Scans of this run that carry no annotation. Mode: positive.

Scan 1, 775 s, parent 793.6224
• peak 791.028 I=13
• peak 709.381 I=12
• peak 619.529 I=12
• peak 592.807 I=15
• peak 498.832 I=17
• peak 441.296 I=44
• peak 436.965 I=14
• peak 408.307 I=42
• peak 406.298 I=18
• peak 388.852 I=20
• peak 379.281 I=25
• peak 355.303 I=13
• peak 320.868 I=13
• peak 313.208 I=12
• peak 313.019 I=12
• peak 266.173 I=46
• peak 250.177 I=100
• peak 249.205 I=21
• peak 238.904 I=12
• peak 227.952 I=17
• peak 226.951 I=81
• peak 222.180 I=23
• peak 221.175 I=83
• peak 207.156 I=13
• peak 194.883 I=13
• peak 173.132 I=13
• peak 158.964 I=37
• peak 129.985 I=22

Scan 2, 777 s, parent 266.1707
• peak 264.257 I=13
• peak 263.249 I=100
• peak 234.209 I=17
• peak 220.083 I=15
• peak 195.875 I=17
• peak 192.091 I=36
• peak 191.092 I=19
• peak 169.087 I=15
• peak 165.071 I=17
• peak 164.132 I=13
• peak 157.978 I=33
• peak 152.071 I=17
• peak 146.962 I=15
• peak 139.039 I=16
• peak 135.091 I=16
• peak 135.002 I=17
• peak 133.986 I=16
• peak 129.986 I=53
• peak 127.962 I=15
• peak 118.963 I=14
• peak 118.063 I=13
• peak 116.985 I=25
• peak 115.049 I=14
• peak 113.021 I=14
• peak 110.073 I=17
• peak 109.075 I=62
• peak 96.093 I=13
• peak 95.084 I=14

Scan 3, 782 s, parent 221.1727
• peak 219.082 I=16
• peak 207.030 I=17
• peak 192.094 I=34
• peak 191.086 I=100
• peak 190.078 I=25
• peak 182.961 I=13
• peak 178.108 I=10
• peak 166.070 I=21
• peak 156.976 I=10
• peak 153.970 I=14
• peak 139.939 I=11
• peak 139.087 I=10
• peak 137.961 I=37
• peak 136.049 I=14
• peak 132.091 I=23
• peak 130.976 I=13
• peak 128.925 I=10
• peak 126.967 I=12
• peak 121.060 I=10
• peak 117.068 I=18
• peak 114.946 I=29
• peak 109.097 I=15
• peak 108.080 I=11
• peak 105.043 I=12
• peak 98.944 I=10
• peak 97.944 I=34
• peak 96.934 I=31
• peak 95.084 I=46

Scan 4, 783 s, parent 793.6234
• peak 408.308 I=16
• peak 363.306 I=4
• peak 362.921 I=2
• peak 362.302 I=7
• peak 294.168 I=6
• peak 267.175 I=3
• peak 266.172 I=27
• peak 252.179 I=2
• peak 251.181 I=9
• peak 250.177 I=80
• peak 249.167 I=5
• peak 226.951 I=3
• peak 223.184 I=3
• peak 222.178 I=13
• peak 221.175 I=100
• peak 220.166 I=13
• peak 206.151 I=12
• peak 193.141 I=2
• peak 179.128 I=3
• peak 178.121 I=7
• peak 164.103 I=4
• peak 150.087 I=6
• peak 137.079 I=2
• peak 136.072 I=3

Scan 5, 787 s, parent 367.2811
• peak 367.281 I=100
• peak 363.306 I=8
• peak 334.796 I=10
• peak 330.361 I=12
• peak 299.111 I=8
• peak 277.114 I=10
• peak 266.998 I=12
• peak 253.875 I=10
• peak 252.876 I=12
• peak 225.056 I=15
• peak 222.256 I=10
• peak 214.242 I=7
• peak 212.239 I=9
• peak 199.207 I=7
• peak 187.035 I=9
• peak 185.888 I=9
• peak 184.892 I=21
• peak 181.057 I=7
• peak 159.967 I=9
• peak 155.012 I=11
• peak 151.093 I=15
• peak 144.925 I=12
• peak 139.002 I=10
• peak 127.089 I=9
• peak 107.050 I=8
• peak 102.966 I=9
• peak 95.085 I=12
• peak 95.070 I=11

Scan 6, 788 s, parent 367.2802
• peak 367.282 I=100
• peak 328.240 I=15
• peak 327.289 I=7
• peak 311.201 I=7
• peak 304.091 I=6
• peak 294.314 I=10
• peak 281.247 I=9
• peak 281.207 I=7
• peak 268.163 I=7
• peak 267.911 I=6
• peak 255.085 I=7
• peak 245.032 I=14
• peak 222.999 I=7
• peak 212.238 I=7
• peak 195.059 I=11
• peak 186.907 I=8
• peak 184.889 I=32
• peak 174.980 I=7
• peak 173.080 I=8
• peak 159.968 I=9
• peak 151.097 I=8
• peak 137.131 I=8
• peak 133.087 I=7
• peak 131.961 I=7
• peak 117.067 I=10
• peak 110.099 I=6
• peak 109.098 I=8
• peak 107.070 I=7

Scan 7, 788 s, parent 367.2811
• peak 367.283 I=100
• peak 365.126 I=22
• peak 363.204 I=19
• peak 345.209 I=16
• peak 301.213 I=17
• peak 295.214 I=23
• peak 282.278 I=21
• peak 266.253 I=31
• peak 246.281 I=16
• peak 244.883 I=14
• peak 239.209 I=20
• peak 234.998 I=15
• peak 203.871 I=18
• peak 200.991 I=15
• peak 191.089 I=14
• peak 184.887 I=32
• peak 175.031 I=16
• peak 161.131 I=14
• peak 158.966 I=15
• peak 149.130 I=15
• peak 140.074 I=14
• peak 139.042 I=25
• peak 129.100 I=17
• peak 116.972 I=15
• peak 109.103 I=20
• peak 105.051 I=18
• peak 101.058 I=15
• peak 99.088 I=17

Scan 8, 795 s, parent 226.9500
• peak 191.088 I=11
• peak 190.076 I=12
• peak 186.904 I=12
• peak 182.083 I=13
• peak 181.093 I=14
• peak 179.088 I=11
• peak 165.054 I=15
• peak 162.066 I=11
• peak 160.944 I=12
• peak 146.039 I=13
• peak 145.926 I=12
• peak 141.934 I=50
• peak 138.964 I=23
• peak 137.963 I=74
• peak 127.977 I=17
• peak 126.969 I=25
• peak 124.943 I=28
• peak 123.944 I=11
• peak 118.971 I=11
• peak 118.063 I=11
• peak 116.971 I=14
• peak 115.978 I=22
• peak 114.089 I=20
• peak 113.939 I=20
• peak 103.053 I=19
• peak 99.968 I=15
• peak 97.936 I=21
• peak 96.936 I=100

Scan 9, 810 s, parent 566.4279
• peak 563.402 I=4
• peak 509.273 I=3
• peak 507.281 I=10
• peak 489.271 I=4
• peak 435.238 I=3
• peak 433.244 I=4
• peak 430.913 I=4
• peak 415.235 I=2
• peak 389.274 I=9
• peak 388.775 I=24
• peak 388.274 I=46
• peak 387.778 I=38
• peak 387.275 I=100
• peak 386.275 I=2
• peak 371.229 I=4
• peak 362.925 I=4
• peak 341.302 I=3
• peak 267.269 I=9
• peak 256.145 I=4
• peak 255.144 I=6
• peak 254.145 I=25
• peak 253.147 I=2
• peak 241.022 I=10
• peak 226.951 I=13
• peak 123.113 I=2
• peak 109.099 I=4
• peak 97.101 I=4
• peak 95.083 I=4

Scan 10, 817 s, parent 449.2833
• peak 447.388 I=7
• peak 429.278 I=6
• peak 413.318 I=6
• peak 403.276 I=7
• peak 402.364 I=7
• peak 383.295 I=7
• peak 383.223 I=6
• peak 382.299 I=21
• peak 381.297 I=100
• peak 374.352 I=6
• peak 372.211 I=8
• peak 353.232 I=6
• peak 352.784 I=8
• peak 350.177 I=7
• peak 337.287 I=9
• peak 309.257 I=7
• peak 301.229 I=5
• peak 240.874 I=6
• peak 234.063 I=6
• peak 208.055 I=6
• peak 198.137 I=6
• peak 177.112 I=7
• peak 171.150 I=6
• peak 167.138 I=6
• peak 148.076 I=7
• peak 143.057 I=8
• peak 112.085 I=8
• peak 103.071 I=8

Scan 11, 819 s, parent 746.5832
• peak 510.279 I=4
• peak 509.278 I=5
• peak 508.287 I=4
• peak 507.283 I=12
• peak 489.271 I=5
• peak 435.241 I=5
• peak 433.245 I=10
• peak 415.232 I=6
• peak 389.274 I=3
• peak 388.776 I=11
• peak 388.273 I=19
• peak 387.776 I=24
• peak 387.274 I=50
• peak 384.305 I=30
• peak 383.303 I=79
• peak 382.300 I=100
• peak 381.297 I=52
• peak 342.307 I=7
• peak 341.305 I=23
• peak 268.270 I=3
• peak 267.268 I=10
• peak 255.142 I=3
• peak 254.144 I=8
• peak 241.021 I=6
• peak 111.115 I=4
• peak 109.100 I=4
• peak 97.100 I=3
• peak 95.084 I=7

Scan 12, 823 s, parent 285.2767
• peak 282.316 I=11
• peak 282.277 I=13
• peak 249.129 I=14
• peak 236.116 I=12
• peak 227.259 I=17
• peak 223.102 I=19
• peak 221.091 I=100
• peak 220.084 I=50
• peak 206.104 I=40
• peak 205.102 I=11
• peak 204.089 I=90
• peak 203.085 I=62
• peak 202.089 I=14
• peak 194.878 I=13
• peak 193.094 I=100
• peak 192.091 I=95
• peak 191.088 I=40
• peak 190.075 I=15
• peak 189.068 I=12
• peak 186.996 I=12
• peak 177.141 I=14
• peak 149.133 I=11
• peak 142.041 I=11
• peak 137.110 I=12
• peak 129.070 I=11
• peak 119.083 I=12
• peak 107.057 I=11
• peak 95.083 I=13

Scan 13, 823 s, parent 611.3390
• peak 609.351 I=24
• peak 607.448 I=10
• peak 607.387 I=11
• peak 597.375 I=12
• peak 579.531 I=22
• peak 544.201 I=19
• peak 522.193 I=10
• peak 464.313 I=11
• peak 463.309 I=16
• peak 415.249 I=16
• peak 410.985 I=10
• peak 381.296 I=16
• peak 329.234 I=16
• peak 284.267 I=11
• peak 283.262 I=13
• peak 255.936 I=10
• peak 250.179 I=11
• peak 200.949 I=10
• peak 184.889 I=20
• peak 183.171 I=14
• peak 141.114 I=12
• peak 135.113 I=10
• peak 135.079 I=14
• peak 133.084 I=29
• peak 133.062 I=12
• peak 120.087 I=12
• peak 119.084 I=100
• peak 102.065 I=13

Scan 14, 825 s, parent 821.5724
• peak 723.501 I=7
• peak 722.498 I=15
• peak 682.474 I=8
• peak 681.472 I=13
• peak 680.457 I=2
• peak 679.454 I=5
• peak 588.425 I=4
• peak 547.403 I=2
• peak 413.327 I=2
• peak 146.095 I=4
• peak 142.116 I=7
• peak 141.112 I=100
• peak 135.079 I=2
• peak 133.063 I=3
• peak 129.053 I=2
• peak 120.087 I=4
• peak 119.084 I=58
• peak 112.085 I=35
• peak 111.043 I=2
• peak 98.069 I=7

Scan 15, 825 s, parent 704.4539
• peak 704.457 I=100
• peak 684.473 I=1
• peak 683.477 I=4
• peak 569.381 I=2
• peak 563.499 I=3
• peak 561.484 I=5
• peak 430.912 I=3
• peak 414.331 I=1
• peak 362.925 I=5
• peak 294.940 I=2
• peak 268.268 I=1
• peak 263.125 I=1
• peak 226.951 I=15
• peak 158.962 I=3
• peak 136.085 I=1
• peak 135.080 I=2
• peak 133.085 I=2
• peak 130.057 I=1
• peak 129.054 I=3
• peak 121.090 I=2
• peak 120.088 I=18
• peak 119.084 I=41
• peak 111.043 I=1
• peak 95.083 I=1

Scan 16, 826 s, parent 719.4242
• peak 719.428 I=100
• peak 578.521 I=7
• peak 577.520 I=13
• peak 511.351 I=1
• peak 441.299 I=2
• peak 381.293 I=2
• peak 365.134 I=1
• peak 364.247 I=1
• peak 363.251 I=2
• peak 362.924 I=1
• peak 342.319 I=1
• peak 313.272 I=2
• peak 311.932 I=2
• peak 311.006 I=1
• peak 308.294 I=2
• peak 306.901 I=1
• peak 291.889 I=1
• peak 282.189 I=1
• peak 251.126 I=1
• peak 243.940 I=2
• peak 242.927 I=4
• peak 226.951 I=28
• peak 177.055 I=1
• peak 158.964 I=9
• peak 135.117 I=2
• peak 132.985 I=1
• peak 119.084 I=4
• peak 107.965 I=1

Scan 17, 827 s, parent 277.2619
• peak 277.262 I=84
• peak 249.241 I=5
• peak 231.080 I=8
• peak 221.093 I=20
• peak 220.089 I=100
• peak 219.083 I=14
• peak 206.973 I=5
• peak 206.106 I=7
• peak 205.098 I=20
• peak 204.092 I=9
• peak 203.085 I=28
• peak 202.078 I=30
• peak 201.046 I=17
• peak 193.097 I=9
• peak 192.092 I=78
• peak 191.084 I=62
• peak 190.075 I=4
• peak 157.064 I=5
• peak 155.059 I=4
• peak 149.021 I=6
• peak 144.050 I=5
• peak 140.069 I=5
• peak 133.970 I=6
• peak 128.060 I=5
• peak 127.052 I=5
• peak 108.066 I=13
• peak 107.059 I=6
• peak 95.058 I=33

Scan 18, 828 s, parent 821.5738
• peak 751.522 I=3
• peak 724.507 I=2
• peak 723.504 I=7
• peak 722.498 I=13
• peak 682.477 I=8
• peak 681.471 I=14
• peak 679.458 I=4
• peak 588.425 I=2
• peak 545.384 I=3
• peak 146.096 I=3
• peak 142.115 I=6
• peak 141.112 I=100
• peak 135.078 I=2
• peak 133.064 I=3
• peak 129.054 I=2
• peak 120.087 I=4
• peak 119.084 I=56
• peak 113.088 I=2
• peak 112.085 I=34
• peak 111.042 I=4
• peak 98.070 I=5

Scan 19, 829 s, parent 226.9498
• peak 203.081 I=11
• peak 200.062 I=15
• peak 167.989 I=11
• peak 166.973 I=17
• peak 159.943 I=11
• peak 158.964 I=19
• peak 155.972 I=14
• peak 145.988 I=15
• peak 143.958 I=13
• peak 141.934 I=11
• peak 141.115 I=12
• peak 140.948 I=11
• peak 138.960 I=18
• peak 137.963 I=31
• peak 134.959 I=11
• peak 132.954 I=10
• peak 130.084 I=14
• peak 130.064 I=20
• peak 128.945 I=12
• peak 126.967 I=24
• peak 125.947 I=16
• peak 124.953 I=14
• peak 118.965 I=21
• peak 114.946 I=40
• peak 106.070 I=12
• peak 98.935 I=11
• peak 97.942 I=22
• peak 96.935 I=100

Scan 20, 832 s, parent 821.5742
• peak 723.503 I=8
• peak 722.499 I=14
• peak 683.478 I=2
• peak 682.475 I=7
• peak 681.471 I=15
• peak 680.461 I=2
• peak 679.457 I=4
• peak 588.424 I=3
• peak 545.384 I=2
• peak 146.095 I=4
• peak 142.115 I=6
• peak 141.112 I=100
• peak 133.064 I=3
• peak 129.053 I=2
• peak 120.087 I=5
• peak 119.084 I=52
• peak 112.085 I=30
• peak 111.043 I=2
• peak 98.069 I=5

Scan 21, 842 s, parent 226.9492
• peak 209.157 I=22
• peak 200.973 I=24
• peak 177.957 I=17
• peak 165.057 I=18
• peak 152.953 I=18
• peak 151.025 I=29
• peak 149.961 I=18
• peak 141.932 I=83
• peak 139.958 I=38
• peak 138.970 I=35
• peak 137.962 I=100
• peak 135.970 I=21
• peak 132.962 I=24
• peak 128.931 I=19
• peak 127.975 I=16
• peak 126.968 I=70
• peak 125.949 I=16
• peak 118.063 I=18
• peak 117.977 I=18
• peak 117.067 I=17
• peak 116.971 I=33
• peak 114.946 I=37
• peak 114.088 I=21
• peak 112.931 I=29
• peak 99.967 I=19
• peak 98.933 I=16
• peak 97.942 I=39
• peak 96.936 I=28

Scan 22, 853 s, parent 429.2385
• peak 311.292 I=6
• peak 226.951 I=70
• peak 184.886 I=5
• peak 158.964 I=100
• peak 147.113 I=2
• peak 123.115 I=3
• peak 108.986 I=2

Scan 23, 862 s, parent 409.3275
• peak 409.327 I=69
• peak 407.402 I=33
• peak 407.349 I=20
• peak 407.228 I=27
• peak 406.403 I=100
• peak 358.299 I=13
• peak 290.765 I=12
• peak 283.176 I=11
• peak 272.157 I=12
• peak 253.272 I=33
• peak 252.267 I=68
• peak 224.236 I=11
• peak 223.067 I=9
• peak 211.228 I=10
• peak 195.122 I=23
• peak 184.888 I=14
• peak 172.169 I=59
• peak 155.142 I=24
• peak 151.094 I=9
• peak 143.057 I=11
• peak 141.114 I=10
• peak 140.068 I=21
• peak 135.002 I=10
• peak 133.083 I=15
• peak 129.984 I=16
• peak 100.072 I=11
• peak 99.079 I=11
• peak 95.084 I=65

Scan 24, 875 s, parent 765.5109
• peak 667.440 I=6
• peak 666.434 I=15
• peak 626.414 I=6
• peak 625.408 I=12
• peak 623.392 I=3
• peak 532.363 I=3
• peak 491.334 I=3
• peak 430.913 I=2
• peak 362.925 I=3
• peak 357.264 I=3
• peak 226.951 I=10
• peak 158.964 I=3
• peak 146.096 I=4
• peak 142.115 I=8
• peak 141.112 I=100
• peak 129.052 I=3
• peak 120.088 I=6
• peak 119.084 I=44
• peak 112.086 I=29
• peak 111.042 I=3
• peak 101.069 I=3
• peak 98.069 I=6

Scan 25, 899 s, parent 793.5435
• peak 696.478 I=3
• peak 695.470 I=9
• peak 694.467 I=23
• peak 665.440 I=3
• peak 653.436 I=2
• peak 652.429 I=3
• peak 651.423 I=9
• peak 560.392 I=5
• peak 519.366 I=3
• peak 517.352 I=7
• peak 426.322 I=2
• peak 385.295 I=6
• peak 239.236 I=6
• peak 226.952 I=2
• peak 146.095 I=2
• peak 142.115 I=6
• peak 141.112 I=100
• peak 135.079 I=2
• peak 133.063 I=9
• peak 120.087 I=2
• peak 119.084 I=30
• peak 112.085 I=26
• peak 111.042 I=2
• peak 98.070 I=5

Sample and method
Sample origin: Xenorhabdus
Mass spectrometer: impact
Preparation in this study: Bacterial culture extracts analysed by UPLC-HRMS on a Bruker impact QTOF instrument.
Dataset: Xenorhabdus Photorhabdus GoetheUni
Repository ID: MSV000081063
